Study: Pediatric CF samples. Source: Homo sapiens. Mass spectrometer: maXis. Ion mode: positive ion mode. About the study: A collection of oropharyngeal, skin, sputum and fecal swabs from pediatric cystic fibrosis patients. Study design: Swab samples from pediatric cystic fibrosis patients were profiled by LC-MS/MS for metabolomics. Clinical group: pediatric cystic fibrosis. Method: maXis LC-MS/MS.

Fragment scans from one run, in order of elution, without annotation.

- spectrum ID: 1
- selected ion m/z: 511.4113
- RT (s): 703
        MZ  rel_int %
   108.123          7
   120.094          5
   121.099          6
   123.079          8
   174.937          6
   227.140        100
   228.145         21
   232.901          4
   239.236          5
   245.143          7
   256.262         11
   283.182          4
   283.229          6
   283.255          5
   352.307          9
   365.139          6
   425.203          5
   511.408         37
//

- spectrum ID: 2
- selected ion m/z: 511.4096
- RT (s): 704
        MZ  rel_int %
   107.089          4
   227.138        100
   228.140         15
   256.258          5
   269.182          4
   511.413         46
//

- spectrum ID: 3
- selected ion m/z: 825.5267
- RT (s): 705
        MZ  rel_int %
   227.138         11
   255.229          7
   297.277          4
   322.137          5
   337.104        100
   338.109         19
   511.409         76
   512.411         18
   617.497          5
   822.654          5
   823.573          5
   823.634          5
//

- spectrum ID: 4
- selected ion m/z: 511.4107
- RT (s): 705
        MZ  rel_int %
   144.094          4
   227.139        100
   228.144         19
   491.307          4
   511.408         49
//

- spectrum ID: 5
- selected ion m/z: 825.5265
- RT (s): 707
        MZ  rel_int %
   135.081          7
   147.117          8
   189.167          7
   227.143         14
   255.229         21
   257.194          7
   283.265          7
   291.168          7
   297.274         12
   337.105        100
   338.110         51
   415.323          7
   509.415          8
   511.365         11
   511.413         65
   512.413         31
   513.412         14
   817.068          7
   821.640         10
   822.686          9
   823.586         13
   823.676          9
//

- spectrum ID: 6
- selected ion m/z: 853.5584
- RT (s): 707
        MZ  rel_int %
    93.069          4
   117.088          5
   157.119          6
   226.954          5
   227.139          5
   233.171         12
   249.126          4
   293.142          7
   297.277          4
   311.290         12
   312.288          5
   365.135        100
   366.137         18
   406.807          4
   413.372          5
   511.410         31
   512.412         15
   513.360          4
   537.435          7
   563.375          5
   850.682          7
   851.603         11
//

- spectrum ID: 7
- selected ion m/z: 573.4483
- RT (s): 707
        MZ  rel_int %
   135.123          8
   137.141          8
   195.122          6
   227.201        100
   233.113         39
   234.113          6
   251.119         12
   261.112         31
   261.189          9
   271.011          8
   283.254         10
   284.308          8
   287.172         10
   288.156          7
   291.189         42
   313.307          8
   337.101         19
   338.110         12
   365.141         25
   372.238          6
   543.428          8
   573.454         45
//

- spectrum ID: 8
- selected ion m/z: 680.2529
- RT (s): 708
        MZ  rel_int %
   283.262         14
   337.104         47
   338.106         11
   365.136        100
   366.137         26
//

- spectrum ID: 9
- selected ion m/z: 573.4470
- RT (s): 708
        MZ  rel_int %
   123.939          6
   163.000          8
   166.043          7
   175.138          7
   227.200        100
   228.208         11
   233.110         26
   234.124          8
   261.118         21
   261.141         32
   262.144          7
   263.164         19
   283.259         14
   291.193         44
   291.258          7
   292.195         13
   298.991          8
   337.103         10
   338.106         15
   365.129         20
   571.485         11
   573.451         56
//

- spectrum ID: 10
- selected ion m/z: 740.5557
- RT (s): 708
        MZ  rel_int %
   115.075         28
   117.093        100
   157.124         56
   175.134         85
   176.138         20
   186.122         20
   233.172         50
   234.186         29
   244.167         28
   273.189         31
   349.263         25
   389.248         36
   409.263         28
   447.290         50
   496.332         23
   505.341         47
   563.370         46
   564.393         27
   621.414         39
   622.414         33
   679.458         39
   737.493         34
//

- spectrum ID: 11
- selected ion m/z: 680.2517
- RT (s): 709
        MZ  rel_int %
   283.263         13
   284.267          6
   337.104         44
   338.107          9
   365.135        100
   366.137         22
   367.139          5
//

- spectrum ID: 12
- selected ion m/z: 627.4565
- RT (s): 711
        MZ  rel_int %
   151.112         12
   163.111          8
   168.074         10
   219.176          9
   233.167          9
   243.170         12
   279.202          9
   317.169         24
   319.187         13
   329.210         19
   337.097          9
   344.230         11
   345.198         18
   365.143         11
   371.250         11
   443.349          9
   471.379         85
   472.387         29
   473.371         11
   624.530          9
   625.500        100
   627.456         12
//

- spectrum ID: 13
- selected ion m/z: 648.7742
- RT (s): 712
        MZ  rel_int %
   337.103        100
   338.107         14
   505.331          6
   621.414          4
   648.771          8
//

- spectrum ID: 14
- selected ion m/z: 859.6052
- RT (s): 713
        MZ  rel_int %
   117.091         43
   175.133         17
   176.138         12
   233.177         12
   267.176         16
   273.182         17
   311.292         24
   313.202         11
   505.330         18
   506.347         12
   513.394         12
   525.353         12
   792.587        100
   793.601         62
   794.613         23
   855.657         16
   856.630         19
   857.141         20
   857.620         20
   857.654         21
   857.722         12
   859.603         44
//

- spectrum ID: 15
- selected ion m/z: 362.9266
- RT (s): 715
        MZ  rel_int %
    90.976          9
   105.033         56
   106.042          7
   145.103          4
   155.072          5
   158.964         12
   163.074        100
   163.983          4
   164.080         11
   188.107          7
   209.110          5
   226.945          5
   243.095         10
   244.114          7
   249.181          4
   319.198          5
   325.225          5
//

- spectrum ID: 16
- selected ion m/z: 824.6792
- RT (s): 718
        MZ  rel_int %
   121.100          8
   173.137          8
   175.123          8
   177.113         12
   199.145          8
   204.185          8
   214.180         10
   221.185          7
   226.964          8
   235.131          9
   255.230        100
   279.201          9
   337.100         12
   387.305          8
   506.399         10
   545.395          8
   586.452          7
   708.066          7
   754.556          8
   821.569         11
   821.669          8
   824.677         45
//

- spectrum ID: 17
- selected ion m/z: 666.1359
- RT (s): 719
        MZ  rel_int %
   117.091          8
   157.121          6
   175.134          8
   226.948          5
   233.176          6
   325.200          5
   365.133          4
   389.249          8
   447.286          5
   505.342          9
   563.371          8
   621.415          8
   663.552        100
   664.556         62
//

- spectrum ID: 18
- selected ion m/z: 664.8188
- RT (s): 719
        MZ  rel_int %
   117.095         37
   157.124         55
   175.129        100
   227.808         28
   233.177         51
   267.157         25
   291.212         39
   313.196         28
   325.197         36
   331.206         44
   365.137         68
   387.245         29
   389.248         70
   425.315         25
   439.292         27
   447.293         91
   448.297         28
   466.305         36
   505.341         40
   563.381         63
   564.381         43
   621.411         52
//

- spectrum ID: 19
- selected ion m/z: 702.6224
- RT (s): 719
        MZ  rel_int %
    99.099          5
   149.098          5
   187.146          7
   226.946         14
   231.145          7
   235.141          5
   309.225          5
   309.278        100
   310.281         33
   317.175          6
   333.283          5
   337.102          6
   361.234         11
   365.130         21
   376.227          5
   394.286          5
   395.365          7
   401.226         16
   452.741          5
   464.332          5
   699.535          9
   700.561         12
//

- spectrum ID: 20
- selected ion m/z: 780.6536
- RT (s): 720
        MZ  rel_int %
    89.060         10
   135.120         12
   177.111         14
   183.208         16
   199.154         10
   226.949         11
   244.123         10
   255.230        100
   256.233         17
   283.175         16
   283.263         20
   297.275         17
   298.274         10
   305.203         10
   313.213         14
   345.004         10
   353.166         11
   355.272         13
   385.215         10
   777.554         13
   778.577         10
   780.652         16
//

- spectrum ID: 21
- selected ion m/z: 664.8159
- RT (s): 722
        MZ  rel_int %
   115.074         62
   117.092         52
   157.120         48
   175.133        100
   215.154         27
   233.174         95
   244.161         32
   255.154         26
   273.186         34
   291.218         49
   325.202         30
   331.207         30
   365.132         72
   389.248         58
   409.272         36
   445.273         31
   447.291         76
   505.333         57
   563.383         40
   564.379         30
   621.420         50
   622.429         30
//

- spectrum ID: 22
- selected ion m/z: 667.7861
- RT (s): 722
        MZ  rel_int %
   117.091         39
   175.132         28
   186.123         19
   226.950         32
   233.175         36
   281.139         15
   291.211         16
   313.199         18
   325.197         18
   365.131         40
   380.240         27
   387.230         15
   389.252         20
   438.286         29
   447.288         31
   467.306         19
   505.331         38
   511.412         16
   621.413         36
   664.554        100
   665.554         63
   667.786         96
//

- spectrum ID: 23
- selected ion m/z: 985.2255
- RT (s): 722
        MZ  rel_int %
    99.084         17
   115.074         29
   117.090        100
   157.122         46
   175.132         31
   215.144         59
   217.184         18
   226.948         18
   233.171         43
   273.186         27
   291.217         32
   349.257         18
   415.812         23
   418.284         16
   447.289         26
   476.333         27
   505.334         39
   677.457         21
   792.576         18
   911.632         17
   982.723         26
   985.233         70
//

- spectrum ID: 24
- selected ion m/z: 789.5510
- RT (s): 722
        MZ  rel_int %
   134.101         13
   155.112         12
   184.073         11
   225.172         14
   232.904         12
   266.167         12
   279.080         11
   311.299         14
   337.098         18
   337.301         11
   375.301         13
   445.232         55
   474.311         14
   479.349         15
   657.499         11
   720.596         11
   729.529         19
   785.601         20
   786.593         28
   787.578         37
   787.629         19
   789.560        100
//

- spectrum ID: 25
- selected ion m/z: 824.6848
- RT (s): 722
        MZ  rel_int %
    95.090          5
   117.091          9
   161.137          4
   219.169          7
   228.172          5
   255.228        100
   256.238         15
   271.274          5
   283.252         13
   298.279          6
   299.254          5
   324.156          5
   337.099          6
   431.328          4
   511.322          6
   612.900          5
   687.534          4
   779.578          6
   821.658         13
   822.614          5
   822.661         11
   824.677         21
//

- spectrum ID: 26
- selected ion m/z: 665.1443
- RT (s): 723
        MZ  rel_int %
   117.092         13
   157.122          6
   159.138          4
   175.135         13
   233.172         12
   273.188          4
   291.216          8
   365.133          8
   389.252         10
   447.289         18
   467.305         10
   496.323          6
   505.331         13
   506.342          5
   563.376         11
   621.417         10
   663.550        100
//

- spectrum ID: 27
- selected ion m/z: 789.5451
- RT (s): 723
        MZ  rel_int %
   121.103         16
   173.125         17
   207.088         16
   225.257         20
   280.087         17
   308.269         17
   337.101         24
   445.231         46
   474.800         16
   480.808         17
   491.366         41
   518.392         16
   720.605         22
   721.626         27
   764.555         18
   765.797         17
   785.558         27
   785.614         38
   786.590         61
   787.573         35
   787.639         34
   789.548        100
//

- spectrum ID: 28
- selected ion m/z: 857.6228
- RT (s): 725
        MZ  rel_int %
   117.096         11
   125.098         11
   157.123         11
   175.134         37
   233.188         15
   235.161         14
   311.289         13
   322.257         11
   333.206         12
   447.301         22
   513.390         21
   583.382         13
   720.606         11
   789.596         11
   792.598        100
   793.588         28
   853.600         20
   854.616         14
   855.584         11
   855.637         24
   855.705         22
   857.626         23
//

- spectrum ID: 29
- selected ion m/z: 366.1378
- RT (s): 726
        MZ  rel_int %
    82.947         78
   175.089         82
   208.112         76
   366.138        100
//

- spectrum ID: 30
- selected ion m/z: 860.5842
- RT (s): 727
        MZ  rel_int %
    85.101          9
   115.073         12
   117.092         10
   127.071         12
   157.121         20
   175.134         25
   177.121         10
   233.170         32
   251.185         14
   304.844         10
   311.290         15
   331.226          9
   621.426         11
   679.466         12
   680.609         11
   792.592        100
   793.595         53
   856.611         10
   857.126         12
   857.604          9
   857.671         13
   858.282         12
//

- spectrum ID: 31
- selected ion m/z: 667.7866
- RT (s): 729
        MZ  rel_int %
   117.091         37
   175.132         40
   186.124         19
   233.174         38
   273.185         24
   291.215         18
   380.248         25
   389.251         49
   409.268         25
   438.290         23
   438.786         24
   447.292         71
   467.304         26
   505.336         51
   506.340         15
   525.847         16
   563.373         48
   621.420         39
   622.416         18
   664.552         68
   665.555         38
   667.785        100
//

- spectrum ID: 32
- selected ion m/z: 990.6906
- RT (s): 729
        MZ  rel_int %
   117.092         22
   157.123         23
   175.132         23
   186.127         18
   233.174         13
   244.163         31
   273.182         22
   389.259         15
   447.295         17
   505.352         15
   563.376         19
   621.417         17
   679.459         24
   680.464         12
   737.506         20
   853.588         16
   911.622         13
   987.201         54
   987.713        100
   988.216         70
   988.714         41
   990.684         84
//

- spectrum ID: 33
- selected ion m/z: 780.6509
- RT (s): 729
        MZ  rel_int %
   103.059          7
   137.095          7
   184.073          7
   190.062          7
   215.145          9
   221.128          8
   255.232        100
   256.233         19
   261.180          6
   279.093          7
   283.265         19
   289.160          6
   353.163          8
   365.140          7
   400.256          7
   437.291          7
   475.349          8
   739.492          8
   777.589         16
   778.597         10
   778.666         11
   780.661         32
//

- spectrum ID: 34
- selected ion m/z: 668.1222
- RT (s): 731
        MZ  rel_int %
   117.091         29
   175.133         34
   215.142         48
   233.172         42
   244.167         34
   291.216         30
   313.200         43
   365.136         30
   380.248         43
   389.251         54
   409.264         43
   438.286         34
   447.289         57
   467.308         36
   505.334         74
   525.346         33
   563.374         43
   621.424         69
   622.423         32
   664.559         94
   665.557         57
   668.123        100
//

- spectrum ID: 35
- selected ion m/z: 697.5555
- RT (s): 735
        MZ  rel_int %
   118.084          8
   136.119          9
   158.965         12
   175.122          9
   181.120          9
   200.953          8
   256.234         10
   269.131          8
   283.262         11
   361.235          9
   385.193         10
   385.230         12
   385.375          8
   387.245         14
   401.228         10
   411.250          9
   631.473         11
   632.470         12
   695.527         27
   695.570         44
   695.636         11
   697.555        100
//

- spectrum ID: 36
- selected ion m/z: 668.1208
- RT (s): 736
        MZ  rel_int %
   115.075         16
   117.091         29
   175.132         43
   186.122         21
   233.174         24
   313.199         20
   331.218         21
   365.139         15
   389.253         49
   409.266         29
   438.285         25
   447.288         62
   467.308         15
   487.323         17
   505.333         37
   506.335         15
   563.372         31
   621.415         33
   622.421         23
   664.552         26
   665.551         19
   668.121        100
//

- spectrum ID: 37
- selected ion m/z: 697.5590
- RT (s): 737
        MZ  rel_int %
   100.102          6
   105.031          6
   117.091          5
   158.968          7
   163.081          8
   177.130          5
   181.115          7
   187.026          5
   196.149          7
   226.949         14
   255.229          7
   274.147          6
   297.169          6
   337.111          7
   353.253          6
   384.216          8
   411.251         10
   496.843          6
   631.466         11
   695.572         26
   695.607         20
   697.559        100
//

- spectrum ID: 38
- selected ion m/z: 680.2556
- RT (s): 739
        MZ  rel_int %
   337.105         46
   338.108         12
   365.135        100
   366.139         25
   367.139          4
//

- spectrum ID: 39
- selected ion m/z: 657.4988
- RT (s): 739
        MZ  rel_int %
   175.133          8
   212.001          6
   215.149          7
   233.176         14
   236.180          7
   255.155          6
   309.278        100
   310.281         40
   329.206          8
   343.218         12
   365.138          6
   389.281          8
   425.311          7
   439.786          6
   447.288         10
   459.363          7
   563.373          6
   587.405          7
   591.466          7
   638.554          6
   654.539         25
   655.518         19
//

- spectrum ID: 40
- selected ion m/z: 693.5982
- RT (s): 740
        MZ  rel_int %
    90.976         11
    91.053         10
   133.092          9
   175.134         13
   197.133          8
   226.951         20
   255.230        100
   256.230         21
   283.259         30
   296.184         11
   311.298         14
   313.206          9
   331.204          9
   366.221          9
   438.288         11
   458.793         11
   554.867         10
   637.518          9
   667.779         11
   690.468         11
   691.553         11
   691.819          9
//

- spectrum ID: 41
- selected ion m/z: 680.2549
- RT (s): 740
        MZ  rel_int %
   337.105         41
   338.107          8
   365.135        100
   366.139         22
//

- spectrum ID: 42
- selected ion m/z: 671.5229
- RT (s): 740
        MZ  rel_int %
   115.078          8
   135.119         10
   163.076          7
   195.101          7
   282.193          7
   294.236          7
   301.175          6
   309.277          7
   356.228          7
   359.215          8
   361.241          6
   387.248        100
   388.253         35
   389.228          9
   602.562          8
   621.415          8
   667.785         72
   668.123         70
   668.456         42
   669.118         17
   669.490         12
   671.531         79
//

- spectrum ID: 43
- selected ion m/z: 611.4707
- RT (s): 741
        MZ  rel_int %
   107.083          4
   121.090          5
   223.204          5
   239.139          7
   247.248          5
   255.231          4
   257.224          5
   282.317          5
   283.264         17
   283.319          5
   309.278        100
   310.286         10
   325.214          5
   329.229          5
   337.102         12
   353.296          5
   357.069          9
   418.997          4
   420.989          5
   551.444         10
   609.496         12
   611.464          7
//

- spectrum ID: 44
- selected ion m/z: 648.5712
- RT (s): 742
        MZ  rel_int %
   255.231         11
   337.103        100
   338.106         16
//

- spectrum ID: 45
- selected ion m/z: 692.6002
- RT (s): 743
        MZ  rel_int %
    89.050          5
    99.081          5
   112.085          5
   133.090          9
   135.120          5
   215.139          4
   216.921          5
   255.232        100
   256.235         19
   283.263         25
   297.287         10
   325.210          6
   463.391          5
   667.444         11
   667.830          5
   668.467          5
   689.520          6
//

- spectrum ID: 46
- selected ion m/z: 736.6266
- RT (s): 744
        MZ  rel_int %
   145.102          9
   176.138          9
   203.177         10
   216.926          9
   226.949         28
   241.214         11
   253.208          8
   255.229        100
   256.235         20
   257.230         14
   283.261         23
   312.292          9
   312.956          9
   365.138         11
   437.252          9
   443.316          8
   453.293         12
   453.322          9
   454.304          8
   496.842         12
   584.390          8
   619.401          9
//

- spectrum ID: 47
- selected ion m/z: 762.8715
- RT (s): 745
        MZ  rel_int %
    99.081         24
   117.090         49
   157.121         49
   175.133        100
   186.127         26
   233.175         49
   244.166         34
   273.185         32
   291.213         36
   302.208         56
   325.221         24
   351.219         34
   380.247         29
   389.250         36
   438.286         40
   447.294         61
   467.307         23
   505.344         42
   563.375         32
   621.418         39
   679.457         34
   737.495         47
//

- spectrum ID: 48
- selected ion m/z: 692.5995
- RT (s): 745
        MZ  rel_int %
   207.130          6
   217.113          5
   226.949          8
   241.212          6
   247.831          6
   252.230          5
   255.230        100
   256.235         22
   274.206          5
   283.263         49
   284.265          7
   297.275         17
   396.247          6
   467.309         15
   623.518          7
   641.454          6
   667.471          5
   667.778          8
   668.446          8
   690.496          5
   690.564         11
   692.596          9
//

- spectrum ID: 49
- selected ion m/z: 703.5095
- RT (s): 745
        MZ  rel_int %
    97.066          9
   158.959          9
   161.121          5
   226.951          6
   272.085          7
   283.253          7
   291.153          7
   309.279         28
   311.276          7
   340.307          6
   365.132        100
   366.133          9
   403.239          8
   407.282          5
   465.316          5
   479.261          7
   506.333          8
   591.388          9
   686.483          8
   700.557          6
   701.528         15
   703.511         56
//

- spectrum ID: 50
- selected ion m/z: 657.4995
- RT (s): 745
        MZ  rel_int %
   226.952         10
   261.107         14
   279.185          9
   283.257         10
   309.233         10
   309.274        100
   310.281         14
   319.182         15
   329.207         17
   343.221         11
   350.719         11
   370.237         13
   371.255         20
   373.199          9
   403.286          9
   447.286         10
   505.303         11
   621.406         12
   627.494         11
   654.528         49
   654.612         10
   655.529         25
//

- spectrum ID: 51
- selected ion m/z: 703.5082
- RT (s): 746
        MZ  rel_int %
   135.119          6
   158.962          9
   163.075         15
   221.119          7
   309.272         20
   310.277         13
   353.325          6
   361.243          7
   362.923          6
   363.210          6
   365.134        100
   366.141         12
   387.237          5
   516.436          6
   554.862          6
   591.384          8
   621.425          6
   639.500          6
   681.477          7
   700.536          8
   701.537         21
   703.513         66
//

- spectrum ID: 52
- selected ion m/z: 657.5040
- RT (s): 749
        MZ  rel_int %
   104.006          8
   117.091         11
   152.966          7
   221.119          7
   226.952          7
   238.174          7
   283.257         15
   309.277        100
   310.283         30
   317.171         32
   343.219         11
   345.194         14
   346.206          7
   359.223          7
   365.133         21
   372.241          7
   373.230         12
   583.483          7
   640.490          7
   654.526         34
   655.538         29
   657.506         20
//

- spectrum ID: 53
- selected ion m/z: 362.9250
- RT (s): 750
        MZ  rel_int %
    90.975          8
   105.033        100
   105.060         10
   106.036         14
   163.075         40
   164.077          7
   209.127          9
//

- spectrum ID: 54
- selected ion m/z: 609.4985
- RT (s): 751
        MZ  rel_int %
   150.133          7
   158.963          5
   174.024          7
   200.949          5
   219.171          8
   226.949          6
   255.229          9
   261.122          6
   283.262         34
   300.165          5
   309.274         14
   311.199         11
   325.206         13
   329.208          6
   337.103         20
   385.177          5
   473.396          5
   500.187          7
   525.395          6
   551.419          6
   607.525         14
   609.505        100
//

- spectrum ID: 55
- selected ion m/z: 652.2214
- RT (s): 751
        MZ  rel_int %
   337.104        100
   338.108         26
   339.112          5
//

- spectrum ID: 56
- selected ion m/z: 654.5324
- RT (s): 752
        MZ  rel_int %
   337.103        100
   338.106         42
   339.108          8
   651.554          7
   652.561          5
   654.533         10
//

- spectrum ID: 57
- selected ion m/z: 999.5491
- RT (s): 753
        MZ  rel_int %
   337.102        100
   338.104         20
   685.435         11
//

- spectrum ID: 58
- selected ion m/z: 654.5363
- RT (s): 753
        MZ  rel_int %
   309.278          8
   337.067          4
   337.104        100
   338.105         47
   339.110          7
   343.223          5
   651.543          6
   654.531         16
//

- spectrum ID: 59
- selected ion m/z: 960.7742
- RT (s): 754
        MZ  rel_int %
    90.976          9
   101.062          6
   133.084          7
   147.173          6
   159.138          8
   165.109          7
   216.918         12
   307.266          7
   309.237          6
   309.277        100
   309.330          6
   310.281         32
   353.304          8
   397.388          6
   443.346          6
   593.394          8
   649.457          6
   741.427          7
   795.537          6
   848.667          8
   892.715          6
   960.775         27
//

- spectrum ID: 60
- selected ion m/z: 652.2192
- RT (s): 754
        MZ  rel_int %
   337.103        100
   338.104         19
   339.112          5
//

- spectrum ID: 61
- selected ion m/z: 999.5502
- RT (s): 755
        MZ  rel_int %
   337.102        100
   338.106         27
   685.431         12
   686.438          7
//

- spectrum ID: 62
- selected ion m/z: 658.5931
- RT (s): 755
        MZ  rel_int %
   167.105          7
   193.118          7
   226.949          7
   244.965          6
   278.181          8
   309.276        100
   310.278         22
   313.192          7
   317.170         33
   317.214          7
   318.180         10
   319.193          7
   343.220         14
   345.182          7
   345.200          9
   359.220          9
   505.340          8
   551.336          7
   565.045          6
   655.489          8
   655.540         23
   656.547         19
//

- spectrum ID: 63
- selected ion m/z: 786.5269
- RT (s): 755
        MZ  rel_int %
    90.086          4
   117.091          5
   119.090          4
   124.036          5
   124.087        100
   124.109          6
   125.091         10
   126.102          6
   135.117          7
   187.040          5
   262.248          5
   445.232          8
   473.352          4
   608.520          4
   720.632          6
   764.517          6
   764.844          5
   782.640          4
   783.608         13
   783.881          4
//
